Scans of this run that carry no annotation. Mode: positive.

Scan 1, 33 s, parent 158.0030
78.9972 (14), 97.0076 (40), 106.9919 (62), 125.0025 (100)

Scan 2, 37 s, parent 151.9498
83.0146 (11), 84.9441 (4), 86.9928 (5), 87.9934 (13), 92.9496 (5), 100.0244 (13), 101.0251 (45), 105.0034 (9), 106.0040 (24), 107.9599 (83), 111.0095 (15), 119.0358 (14), 124.0146 (5), 128.0192 (21), 129.0203 (100), 147.0310 (16)

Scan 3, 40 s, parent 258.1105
86.0965 (7), 104.1070 (100), 124.9998 (11), 184.0733 (8), 258.1107 (17)

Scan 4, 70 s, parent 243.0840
82.0654 (1), 84.0809 (1), 93.0698 (2), 95.0492 (2), 95.0855 (1), 97.0649 (2), 99.0441 (2), 109.0650 (3), 111.0440 (1), 111.0804 (1), 116.0708 (3), 119.0854 (1), 121.0648 (1), 123.0803 (2), 125.0597 (1), 135.0806 (2), 137.0599 (1), 139.0753 (3), 140.0708 (3), 146.0965 (2), 151.0755 (2), 163.0751 (1), 165.0909 (1), 181.0854 (3), 201.1237 (3), 207.0993 (2), 225.1245 (1), 243.0838 (100)

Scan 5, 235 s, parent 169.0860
79.0544 (8), 81.0700 (39), 85.0649 (5), 95.0492 (9), 95.0855 (15), 99.0441 (6), 105.0699 (5), 109.0285 (4), 109.0648 (100), 111.0440 (35), 123.0804 (51), 127.0753 (12), 133.0647 (6), 141.0909 (6), 151.0390 (31), 151.0753 (27), 169.0871 (21)

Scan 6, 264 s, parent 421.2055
83.0494 (33), 93.0701 (35), 95.0492 (47), 99.0442 (31), 107.0856 (38), 109.0651 (48), 119.0856 (39), 120.0811 (57), 123.0799 (38), 145.1015 (34), 147.0805 (33), 157.1013 (35), 165.0914 (33), 197.0958 (31), 201.0909 (32), 255.1021 (31), 269.1178 (35), 297.1133 (32), 311.1287 (43), 313.1438 (32), 329.1407 (38), 339.1222 (43), 357.1356 (62), 357.1723 (34), 375.1446 (53), 385.1248 (44), 403.1357 (100), 403.1843 (48)

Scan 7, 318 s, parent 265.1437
93.0700 (9), 99.0442 (32), 105.0700 (10), 107.0856 (11), 109.0649 (12), 119.0856 (15), 121.0649 (10), 123.0805 (10), 133.1012 (9), 135.0805 (11), 145.1012 (13), 147.0805 (20), 149.0962 (15), 159.0806 (9), 159.1170 (14), 161.0962 (30), 177.0910 (10), 187.1118 (21), 189.0911 (24), 201.1274 (11), 205.0856 (10), 205.1222 (20), 207.1015 (70), 219.1011 (9), 219.1371 (9), 229.1225 (13), 247.1324 (21), 265.1418 (100)

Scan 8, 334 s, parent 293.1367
93.0700 (4), 95.0855 (4), 99.0441 (5), 105.0699 (4), 107.0856 (5), 109.0649 (6), 111.0804 (4), 119.0857 (4), 123.0804 (6), 133.1012 (5), 135.0804 (6), 145.1013 (4), 147.0806 (3), 149.0961 (3), 157.1012 (4), 159.1169 (5), 165.0908 (5), 173.0963 (4), 175.1118 (5), 187.1117 (5), 205.1216 (4), 215.1068 (4), 229.1223 (5), 233.1161 (5), 247.1324 (5), 275.1282 (6), 275.1644 (5), 293.1360 (100)

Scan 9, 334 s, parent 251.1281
93.0699 (15), 97.0648 (12), 99.0441 (23), 105.0699 (16), 107.0855 (14), 109.0648 (16), 111.0441 (13), 121.0648 (24), 123.0804 (26), 133.1012 (15), 135.0803 (18), 145.1011 (17), 149.0961 (18), 163.1113 (15), 165.0910 (14), 167.1066 (18), 173.0961 (21), 175.0755 (13), 175.1117 (12), 187.1117 (14), 191.1064 (23), 193.0858 (20), 205.1222 (21), 209.1172 (17), 215.1070 (11), 233.1169 (27), 233.1528 (12), 251.1260 (100)

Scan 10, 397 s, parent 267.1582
95.0855 (15), 97.0648 (18), 99.0441 (23), 107.0855 (20), 109.0648 (23), 119.0856 (17), 121.1012 (16), 123.0804 (32), 133.1012 (16), 135.0804 (21), 137.0961 (17), 139.0753 (14), 149.0962 (19), 161.0962 (18), 165.0911 (20), 189.0911 (13), 189.1274 (23), 191.1067 (16), 193.0858 (17), 203.1067 (18), 207.1013 (15), 207.1376 (15), 209.1172 (21), 221.1173 (15), 231.1379 (20), 249.1121 (15), 249.1485 (32), 267.1570 (100)

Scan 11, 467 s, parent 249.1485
105.0700 (4), 107.0856 (7), 109.0648 (5), 111.0441 (11), 119.0856 (7), 121.1012 (8), 123.0804 (11), 133.1011 (6), 137.0597 (11), 143.0855 (4), 145.1012 (6), 147.0805 (4), 147.1169 (4), 149.0960 (4), 151.0754 (10), 161.0961 (6), 161.1326 (6), 171.1168 (6), 173.0960 (5), 175.0755 (5), 185.1325 (5), 189.0910 (22), 189.1272 (12), 191.1065 (5), 203.1431 (8), 213.1273 (5), 231.1380 (19), 249.1470 (100)

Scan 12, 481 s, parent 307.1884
95.0856 (5), 97.0649 (7), 99.0441 (4), 107.0855 (4), 109.0649 (6), 111.0440 (3), 111.0805 (3), 113.0961 (4), 119.0856 (5), 121.1013 (4), 123.0804 (8), 133.1011 (4), 135.0804 (4), 137.0961 (4), 145.1013 (4), 155.1066 (8), 159.1169 (4), 160.0394 (5), 161.0960 (4), 179.1066 (4), 189.1275 (3), 202.9888 (6), 229.1230 (3), 247.1322 (6), 249.1477 (4), 289.1428 (5), 289.1797 (6), 307.1883 (100)

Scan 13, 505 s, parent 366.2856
81.0701 (15), 83.0494 (5), 95.0856 (5), 97.0649 (10), 99.0442 (6), 99.0805 (41), 101.0597 (16), 101.0961 (12), 109.0650 (6), 115.0754 (30), 117.0910 (19), 121.0646 (5), 123.0806 (5), 127.0754 (5), 157.1224 (100), 175.1328 (8), 179.1066 (15), 215.1644 (5), 285.1847 (5), 303.1959 (4), 313.1796 (5), 331.1533 (4), 331.1902 (11), 349.1637 (4), 349.2015 (7), 349.2582 (21)

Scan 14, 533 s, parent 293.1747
81.0700 (9), 93.0699 (9), 95.0855 (12), 97.0649 (11), 99.0441 (10), 105.0699 (8), 107.0856 (13), 109.0648 (15), 109.1012 (12), 111.0804 (10), 119.0855 (11), 121.1012 (15), 123.0804 (40), 133.1012 (11), 135.0804 (11), 137.0595 (9), 137.0961 (15), 139.0753 (15), 145.1012 (9), 159.1169 (8), 165.0909 (9), 195.0998 (13), 215.1429 (8), 233.1532 (10), 235.1328 (12), 247.1694 (10), 275.1642 (20), 293.1727 (100)

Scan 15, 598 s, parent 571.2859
89.0420 (86), 124.9998 (92), 187.0188 (100), 385.2735 (7)

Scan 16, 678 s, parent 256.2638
89.0597 (33), 109.1009 (8), 133.0859 (25), 239.1492 (20), 256.2636 (100)

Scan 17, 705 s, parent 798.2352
91.0573 (11), 135.0803 (4), 143.0519 (4), 149.0966 (5), 161.0628 (27), 167.0545 (5), 217.0711 (100), 285.0084 (5), 291.0898 (16), 299.0612 (6), 351.0568 (54), 355.0710 (5), 425.0750 (47), 499.0946 (77), 573.1099 (4), 629.6681 (4), 690.2026 (5), 721.1519 (33)

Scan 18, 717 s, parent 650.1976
217.0711 (15), 351.0567 (100), 393.1035 (40), 425.0753 (91), 467.1217 (13), 499.0940 (12)

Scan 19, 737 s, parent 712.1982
284.0259 (12), 308.0621 (8), 324.0934 (100), 398.1123 (27), 472.1325 (9), 712.1970 (12)

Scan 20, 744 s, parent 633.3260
108.9596 (1), 111.0433 (1), 111.1160 (1), 137.0598 (1), 142.9387 (1), 210.9141 (1), 239.0872 (1), 248.1786 (1), 265.1031 (1), 420.8367 (1), 471.4201 (1), 479.1755 (1), 513.3770 (11), 553.3678 (1), 601.4493 (4), 633.3265 (100)

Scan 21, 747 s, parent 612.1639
91.0576 (11), 223.0637 (30), 225.0428 (22), 281.0504 (13), 285.0096 (16), 297.0821 (16), 299.0617 (100), 355.0702 (49), 371.1020 (4), 532.3898 (41)

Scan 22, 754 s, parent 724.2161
91.0574 (5), 161.0633 (5), 217.0712 (35), 223.0634 (4), 225.0424 (4), 291.0903 (4), 299.0623 (8), 351.0568 (89), 393.1034 (31), 425.0754 (100), 467.1218 (15), 499.0935 (23)

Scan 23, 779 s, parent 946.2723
91.0574 (12), 143.0526 (6), 161.0630 (24), 167.0552 (8), 217.0712 (100), 225.0427 (7), 239.0946 (5), 285.0099 (11), 291.0900 (12), 299.0619 (18), 351.0567 (76), 355.0691 (10), 359.0291 (8), 365.1072 (8), 425.0752 (42), 499.0944 (19), 573.1150 (17), 647.1325 (11), 869.1882 (9)

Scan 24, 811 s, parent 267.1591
85.0649 (22), 93.0697 (22), 95.0854 (20), 99.0440 (84), 101.0598 (22), 105.0699 (22), 107.0854 (25), 109.0647 (35), 113.0595 (21), 119.0855 (22), 121.0645 (20), 121.1009 (32), 123.0804 (52), 125.0595 (25), 139.0752 (28), 145.1017 (24), 149.0961 (43), 161.1328 (22), 167.1066 (29), 171.1168 (24), 173.0959 (32), 189.1274 (44), 191.1063 (51), 207.1378 (33), 209.1172 (100), 231.1376 (48), 249.1485 (68), 267.1573 (85)

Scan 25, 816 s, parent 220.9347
90.9767 (100), 161.0962 (11), 165.0548 (7), 179.1067 (7)

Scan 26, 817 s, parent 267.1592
81.0701 (21), 93.0698 (28), 95.0854 (22), 99.0442 (53), 105.0699 (20), 107.0856 (34), 109.0649 (44), 111.0804 (24), 119.0855 (21), 121.1013 (40), 123.0804 (40), 125.0599 (21), 133.1014 (23), 135.0809 (23), 145.1011 (23), 147.1168 (20), 149.0963 (37), 167.1067 (34), 171.1168 (19), 173.0964 (27), 189.1271 (45), 191.1066 (41), 203.1432 (23), 207.1373 (34), 209.1173 (100), 231.1388 (57), 249.1486 (76), 267.1574 (88)

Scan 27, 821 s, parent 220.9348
90.9767 (100), 161.0961 (11), 165.0547 (8), 179.1066 (6)

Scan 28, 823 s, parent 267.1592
81.0700 (22), 93.0702 (25), 95.0492 (21), 97.0652 (22), 99.0441 (75), 107.0857 (26), 109.0650 (32), 111.0804 (26), 119.0855 (25), 121.1012 (35), 123.0805 (44), 133.1013 (20), 135.0805 (25), 139.0755 (30), 145.1012 (21), 149.0961 (44), 161.1323 (21), 171.1167 (30), 173.0961 (28), 189.1276 (45), 191.1067 (38), 203.1428 (22), 207.1376 (29), 209.1174 (87), 213.1281 (22), 231.1380 (52), 249.1485 (77), 267.1575 (100)

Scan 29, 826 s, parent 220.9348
90.9767 (100), 161.0961 (11), 165.0547 (7), 175.1115 (4), 179.1066 (8), 203.1062 (4)

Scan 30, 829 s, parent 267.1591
93.0700 (28), 95.0490 (21), 95.0858 (25), 99.0441 (70), 101.0598 (20), 107.0855 (28), 109.0646 (40), 111.0804 (30), 113.0596 (20), 119.0856 (23), 121.1013 (37), 123.0806 (50), 135.0804 (22), 145.1010 (29), 147.1165 (20), 149.0963 (44), 167.1069 (37), 173.0962 (24), 179.1067 (25), 189.1266 (37), 191.1068 (45), 203.1431 (20), 207.1377 (28), 209.1173 (84), 213.1267 (20), 231.1380 (58), 249.1483 (81), 267.1575 (100)

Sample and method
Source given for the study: environmental samples
Acquired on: Q Exactive
Preparation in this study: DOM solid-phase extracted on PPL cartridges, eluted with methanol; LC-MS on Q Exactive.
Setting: water depth 18 m
Extract: PPL solid-phase extraction, methanol
Material: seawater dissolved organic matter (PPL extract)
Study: DOM - Patagonia Fjord
